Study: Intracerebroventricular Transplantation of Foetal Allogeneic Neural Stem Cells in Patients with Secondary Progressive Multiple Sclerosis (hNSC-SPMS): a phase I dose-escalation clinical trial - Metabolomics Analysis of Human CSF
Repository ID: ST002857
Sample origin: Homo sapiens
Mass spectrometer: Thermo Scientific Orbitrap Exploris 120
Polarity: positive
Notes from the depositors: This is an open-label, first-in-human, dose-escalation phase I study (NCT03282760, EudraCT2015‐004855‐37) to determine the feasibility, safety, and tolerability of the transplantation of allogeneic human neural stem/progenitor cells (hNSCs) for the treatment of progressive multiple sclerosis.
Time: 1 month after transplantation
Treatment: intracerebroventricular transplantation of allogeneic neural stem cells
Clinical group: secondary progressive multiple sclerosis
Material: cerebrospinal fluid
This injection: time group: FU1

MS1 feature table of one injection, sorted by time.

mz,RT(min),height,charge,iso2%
101.108,2.95,5.4e4,-,-
383.204,2.95,5.0e4,-,-
877.268,2.95,2.6e5,-,-
582.208,2.95,2.3e5,-,-
584.205,2.95,6.4e4,-,-
536.166,2.95,4.1e4,-,-
878.285,2.96,3.4e5,1,72
818.213,2.96,2.9e5,1,-
147.984,2.96,8.7e4,-,-
217.105,2.96,7.2e4,-,-
839.177,2.96,5.3e4,-,-
105.954,2.96,4.6e4,-,-
877.189,2.96,6.1e5,1,67
247.167,2.96,3.8e5,1,-
480.157,2.96,2.4e5,-,-
121.966,2.96,1.8e5,-,-
862.201,2.96,1.6e5,-,-
923.194,2.96,1.1e5,-,-
158.096,2.96,1.0e5,-,-
598.148,2.96,8.9e4,1,-
308.026,2.96,8.8e4,-,-
710.167,2.96,7.2e4,-,-
925.194,2.96,6.7e4,1,-
100.112,2.96,6.6e4,-,-
633.455,2.96,6.0e4,-,-
628.500,2.96,4.4e4,-,-
842.181,2.96,3.9e4,-,-
871.181,2.97,4.3e5,1,70
540.890,2.97,3.6e5,-,-
608.877,2.97,3.0e5,-,-
840.158,2.97,1.6e5,1,72
703.214,2.97,1.5e5,-,-
135.003,2.97,1.4e5,-,-
917.153,2.97,1.4e5,1,64
912.197,2.97,1.2e5,1,77
376.319,2.97,1.1e5,1,-
583.208,2.97,1.0e5,-,-
711.128,2.97,9.9e4,1,-
676.865,2.97,9.4e4,-,-
627.119,2.97,9.3e4,-,-
141.102,2.97,7.7e4,-,-
261.131,2.97,7.6e4,-,-
878.261,2.97,6.7e4,-,-
603.104,2.97,5.9e4,1,-
840.182,2.97,5.5e4,-,-
382.044,2.97,5.4e4,-,-
865.268,2.97,5.4e4,-,-
489.106,2.97,5.1e4,-,-
448.117,2.97,5.1e4,-,-
511.128,2.97,5.0e4,-,-
864.266,2.97,5.0e4,-,-
921.150,2.97,4.7e4,-,-
778.231,2.97,4.0e4,-,-
81.053,2.97,3.9e4,-,-
124.087,2.97,5.8e5,-,-
83.060,2.97,5.7e5,-,-
87.092,2.97,2.3e5,-,-
174.128,2.97,1.3e5,-,-
101.071,2.97,1.2e5,-,-
154.990,2.97,8.0e4,-,-
125.071,2.97,7.6e4,-,-
95.061,2.97,6.1e4,-,-
165.113,2.97,6.0e4,-,-
432.918,2.97,4.8e4,-,-
112.112,2.97,4.8e4,-,-
359.028,2.97,4.2e4,-,-
72.081,2.97,4.0e4,-,-
391.109,2.97,4.0e4,-,-
619.098,2.97,6.1e5,1,33
614.143,2.97,2.4e5,1,31
411.094,2.97,2.4e5,-,-
709.167,2.97,2.2e5,-,-
589.429,2.97,1.3e5,1,-
597.117,2.97,8.0e4,-,-
841.183,2.97,5.4e4,-,-
474.940,2.97,5.3e4,-,-
920.153,2.97,4.8e4,-,-
788.617,2.97,4.4e4,-,-
810.599,2.97,4.2e4,-,-
80.050,2.98,6.7e5,-,-
687.167,2.98,1.7e5,1,52
781.188,2.98,1.3e5,1,58
123.964,2.98,1.0e5,-,-
170.096,2.98,8.3e4,-,-
584.474,2.98,7.3e4,-,-
482.154,2.98,6.6e4,-,-
427.221,2.98,5.4e4,-,-
373.081,2.98,4.8e4,-,-
776.233,2.98,5.6e4,1,-
630.193,2.98,5.0e4,-,-
100.076,2.99,5.8e4,-,-
118.123,2.99,4.8e4,-,-
628.120,2.99,4.8e4,-,-
229.141,2.99,4.7e4,-,-
124.087,2.99,5.2e5,-,-
83.060,2.99,3.5e5,-,-
429.089,2.99,2.7e5,1,17
545.403,2.99,2.3e5,1,-
447.100,2.99,2.1e5,1,18
87.092,2.99,1.9e5,-,-
82.048,2.99,8.0e4,-,-
108.068,2.99,5.0e4,-,-
357.049,2.99,4.1e4,-,-
145.986,3.00,2.0e5,-,-
794.207,3.00,1.4e5,-,-
731.131,3.00,1.3e5,1,42
540.448,3.00,1.0e5,1,-
581.114,3.00,5.5e4,-,-
725.123,3.00,1.4e5,1,51
795.206,3.00,1.4e5,-,-
708.190,3.00,1.0e5,-,-
116.144,3.00,4.6e4,-,-
799.119,3.00,4.6e4,-,-
110.020,3.01,4.6e5,-,-
799.162,3.01,3.3e5,1,53
496.421,3.01,1.3e5,1,-
481.157,3.01,7.8e4,-,-
501.376,3.01,4.3e5,1,-
256.264,3.01,1.1e5,-,-
422.882,3.01,6.7e4,-,-
797.205,3.01,6.0e4,1,-
184.986,3.01,5.5e4,-,-
294.939,3.02,7.3e5,-,-
105.043,3.02,5.6e4,-,-
406.953,3.02,4.3e4,-,-
575.106,3.02,1.5e5,1,33
452.395,3.02,1.4e5,1,-
573.148,3.02,5.2e4,-,-
598.848,3.02,4.7e4,-,-
124.087,3.02,3.8e5,-,-
708.170,3.02,3.4e5,-,-
619.099,3.02,3.3e5,1,34
472.902,3.02,2.6e5,1,-
420.885,3.02,1.9e5,-,-
101.071,3.02,1.2e5,-,-
338.342,3.02,1.1e5,1,-
744.853,3.02,1.1e5,-,-
363.930,3.02,9.3e4,-,-
692.835,3.02,7.3e4,-,-
242.925,3.02,5.1e4,-,-
490.869,3.02,4.3e4,-,-
83.060,3.03,3.0e5,-,-
87.092,3.03,2.3e5,-,-
408.368,3.03,2.1e5,1,-
635.149,3.03,9.5e4,1,-
391.342,3.03,4.3e4,-,-
797.183,3.04,2.0e5,1,56
792.227,3.04,7.3e4,1,34
369.298,3.04,6.3e5,1,-
455.335,3.04,1.7e5,1,-
695.097,3.04,9.8e4,-,-
325.271,3.05,7.0e4,-,-
83.060,3.05,3.6e5,-,-
567.061,3.05,7.5e4,1,-
507.066,3.05,6.4e4,-,-
375.064,3.05,5.5e4,2,-
693.089,3.05,4.6e4,1,-
523.098,3.06,6.3e5,1,21
114.074,3.06,5.5e5,1,4
725.099,3.06,4.8e5,1,34
579.106,3.06,1.7e5,1,31
613.148,3.06,1.6e5,1,-
639.102,3.06,1.5e5,1,36
861.074,3.06,1.2e5,1,42
618.153,3.06,1.2e5,1,22
563.075,3.06,9.1e4,1,40
475.004,3.06,8.7e4,1,-
546.114,3.06,8.6e4,1,30
793.086,3.06,7.5e4,1,37
929.062,3.06,5.7e4,1,-
651.104,3.06,4.5e4,1,-
99.055,3.06,5.3e5,-,-
711.128,3.06,3.6e5,1,40
845.113,3.06,2.2e5,1,63
764.160,3.06,1.7e5,1,51
840.158,3.06,1.6e5,1,65
706.172,3.06,1.2e5,-,-
769.115,3.06,9.2e4,1,50
568.192,3.06,5.6e4,1,-
729.123,3.06,4.9e4,1,-
136.087,3.06,4.1e4,-,-
573.147,3.06,1.1e5,1,19
685.187,3.06,9.9e4,1,47
671.221,3.07,5.8e4,-,-
171.149,3.07,5.5e4,-,-
644.190,3.07,6.2e5,1,35
672.222,3.07,5.5e4,1,-
665.119,3.07,5.3e4,-,-
775.157,3.08,1.3e5,1,56
871.180,3.08,4.1e4,1,83
101.071,3.08,8.8e4,-,-
905.080,3.08,5.4e4,1,62
790.249,3.08,4.5e4,1,48
364.342,3.09,9.1e4,1,-
690.141,3.09,5.2e4,1,43
619.099,3.10,6.4e5,1,35
745.155,3.10,3.1e5,1,49
614.143,3.10,2.6e5,1,35
695.097,3.10,1.5e5,1,40
501.377,3.10,6.8e4,-,-
767.136,3.10,4.0e4,-,-
835.124,3.10,1.6e5,1,56
762.181,3.10,9.8e4,1,45
727.144,3.10,9.7e4,1,48
794.207,3.11,3.6e5,1,62
387.133,3.11,2.4e5,1,21
779.212,3.11,7.5e4,-,-
369.122,3.11,7.4e4,-,-
113.071,3.11,5.4e5,-,-
85.076,3.11,5.0e5,-,-
124.087,3.11,4.2e5,-,-
83.060,3.11,2.9e5,-,-
128.118,3.11,2.1e5,-,-
87.092,3.11,1.5e5,-,-
126.103,3.11,1.5e5,-,-
488.873,3.11,1.1e5,-,-
111.092,3.11,1.1e5,-,-
112.087,3.11,7.7e4,-,-
780.210,3.11,6.4e4,1,-
153.113,3.11,5.6e4,-,-
101.035,3.11,4.1e4,-,-
597.117,3.11,6.8e4,1,44
110.522,3.11,3.9e4,-,-
778.212,3.12,1.3e5,-,-
567.116,3.12,1.0e5,1,-
237.080,3.12,1.0e5,-,-
522.204,3.12,6.8e4,-,-
743.175,3.12,6.2e4,1,-
805.121,3.12,4.0e4,1,67
845.113,3.12,5.7e5,1,66
783.167,3.12,4.8e5,1,47
840.158,3.12,3.5e5,1,63
515.102,3.12,2.0e5,1,22
98.512,3.12,1.5e5,-,-
226.180,3.12,1.4e5,-,-
218.920,3.12,1.1e5,-,-
228.196,3.12,8.4e4,-,-
498.167,3.12,8.2e4,-,-
449.113,3.12,6.8e4,-,-
354.337,3.12,5.7e4,-,-
422.882,3.12,5.5e4,-,-
284.910,3.12,4.0e4,-,-
294.939,3.13,6.9e5,1,-
408.309,3.13,3.4e5,1,-
216.923,3.13,3.0e5,-,-
429.089,3.13,2.7e5,1,24
102.128,3.13,2.6e5,-,-
413.324,3.13,2.0e5,1,-
376.319,3.13,1.9e5,1,-
420.885,3.13,1.5e5,-,-
69.045,3.13,1.3e5,-,-
182.985,3.13,1.2e5,-,-
135.003,3.13,1.1e5,-,-
723.361,3.13,9.8e4,-,-
474.940,3.13,4.7e4,-,-
447.100,3.13,4.3e5,1,17
469.081,3.13,9.8e4,1,-
537.069,3.13,6.8e4,-,-
499.905,3.13,6.4e4,-,-
523.322,3.14,5.3e4,-,-
369.298,3.15,1.6e5,-,-
110.522,3.15,4.1e4,-,-
724.363,3.15,5.9e4,-,-
859.165,3.15,2.9e5,1,66
87.092,3.15,7.9e4,-,-
854.209,3.15,7.0e4,-,-
787.090,3.15,4.9e4,1,35
709.149,3.16,3.0e5,1,42
124.087,3.16,2.8e5,-,-
83.060,3.16,1.5e5,-,-
704.193,3.16,5.3e4,1,43
697.094,3.16,4.0e4,1,-
871.203,3.16,3.9e4,1,67
702.214,3.16,2.2e5,-,-
704.212,3.16,9.6e4,1,15
703.455,3.16,5.3e4,1,-
581.114,3.16,4.5e4,1,-
707.169,3.17,5.6e5,-,-
709.168,3.17,2.3e5,1,-
627.119,3.17,8.5e4,1,34
857.185,3.17,6.2e4,1,-
905.080,3.17,5.2e4,1,68
763.084,3.18,1.1e5,1,34
614.143,3.18,3.1e5,1,30
552.197,3.18,2.9e5,1,24
557.153,3.18,1.6e5,1,-
597.117,3.18,1.2e5,1,30
670.468,3.18,6.7e4,-,-
226.180,3.19,7.1e4,-,-
698.500,3.19,4.7e4,1,-
408.309,3.19,2.1e5,1,-
228.196,3.19,1.2e5,1,-
676.865,3.19,7.9e4,-,-
244.191,3.19,6.9e4,-,-
243.942,3.19,4.0e4,-,-
675.424,3.20,2.5e5,1,11
744.852,3.20,9.0e4,-,-
760.822,3.20,4.7e4,-,-
354.895,3.20,4.5e4,-,-
566.889,3.20,4.7e5,1,-
571.168,3.20,4.5e5,1,27
540.890,3.20,3.1e5,-,-
702.864,3.20,2.8e5,1,-
634.876,3.20,2.6e5,-,-
770.851,3.20,1.7e5,-,-
838.839,3.20,1.5e5,-,-
352.898,3.20,1.2e5,-,-
575.106,3.20,1.0e5,1,31
906.826,3.20,7.4e4,1,-
692.835,3.20,6.7e4,-,-
636.148,3.20,5.0e4,-,-
608.877,3.20,2.7e5,-,-
649.146,3.20,8.5e4,1,27
767.136,3.20,5.9e4,1,40
472.902,3.21,2.5e5,-,-
764.160,3.21,5.7e4,1,35
406.953,3.21,3.9e4,-,-
85.076,3.21,4.8e5,-,-
124.087,3.21,3.6e5,-,-
781.188,3.21,2.7e5,1,42
83.060,3.21,1.9e5,-,-
123.079,3.21,1.4e5,-,-
87.092,3.21,9.4e4,-,-
101.071,3.21,7.8e4,-,-
122.071,3.21,4.5e4,-,-
163.098,3.22,8.1e4,-,-
624.848,3.22,5.5e4,-,-
153.114,3.22,5.2e4,-,-
783.167,3.22,8.3e4,-,-
635.073,3.23,2.5e5,1,39
556.860,3.23,9.0e4,-,-
784.167,3.23,7.5e4,1,-
597.117,3.23,6.3e4,1,34
776.233,3.23,5.8e4,1,-
642.175,3.23,6.3e4,1,31
912.198,3.24,1.8e5,1,62
917.153,3.24,1.7e5,1,73
845.113,3.24,7.1e4,1,62
326.877,3.24,4.4e4,-,-
521.204,3.24,1.9e5,1,16
579.106,3.24,5.3e4,-,-
85.076,3.25,2.9e5,-,-
854.209,3.25,4.0e4,-,-
859.165,3.25,2.2e5,1,61
709.148,3.25,6.2e4,1,41
248.148,3.26,6.3e4,2,-
381.298,3.26,4.7e4,-,-
267.268,3.26,4.0e4,-,-
140.068,3.26,1.4e5,-,-
479.371,3.26,9.0e4,-,-
630.175,3.27,4.5e5,1,31
703.117,3.27,3.7e5,1,38
657.113,3.27,2.0e5,1,33
639.101,3.27,1.8e5,1,39
725.099,3.27,1.1e5,1,36
595.138,3.27,1.0e5,-,-
935.163,3.27,5.9e4,-,-
567.061,3.27,5.2e4,1,26
763.084,3.27,4.5e5,1,46
655.104,3.27,1.3e5,1,-
785.066,3.27,1.2e5,1,41
717.079,3.27,1.0e5,1,38
853.054,3.27,5.3e4,1,45
861.074,3.27,4.8e4,1,33
783.167,3.28,3.3e5,1,47
778.212,3.28,7.4e4,1,53
113.071,3.28,4.0e5,1,-
124.087,3.28,3.2e5,-,-
83.060,3.29,2.4e5,-,-
663.140,3.29,1.9e5,1,40
87.092,3.29,1.6e5,-,-
165.113,3.29,5.7e4,-,-
715.154,3.29,8.2e4,1,34
624.848,3.29,4.0e4,-,-
664.286,3.29,2.8e5,1,36
420.885,3.29,1.1e5,-,-
847.111,3.29,5.2e4,-,-
931.206,3.30,4.8e4,-,-
308.026,3.31,3.3e5,-,-
654.211,3.31,4.8e5,1,-
299.062,3.31,3.5e5,-,-
373.081,3.31,2.7e5,-,-
242.074,3.31,2.3e5,-,-
520.139,3.31,1.9e5,-,-
158.413,3.31,1.8e5,-,-
359.028,3.31,1.5e5,-,-
264.090,3.32,3.6e5,-,-
691.109,3.32,3.1e5,1,48
167.055,3.32,2.1e5,-,-
322.078,3.32,1.8e5,-,-
190.071,3.32,1.7e5,-,-
225.043,3.32,1.7e5,-,-
618.127,3.32,6.7e5,1,40
614.166,3.32,5.5e5,-,-
615.163,3.32,4.8e5,-,-
375.095,3.32,2.9e5,-,-
580.125,3.32,2.8e5,-,-
149.045,3.32,2.5e5,-,-
227.955,3.32,2.3e5,-,-
619.117,3.32,2.1e5,-,-
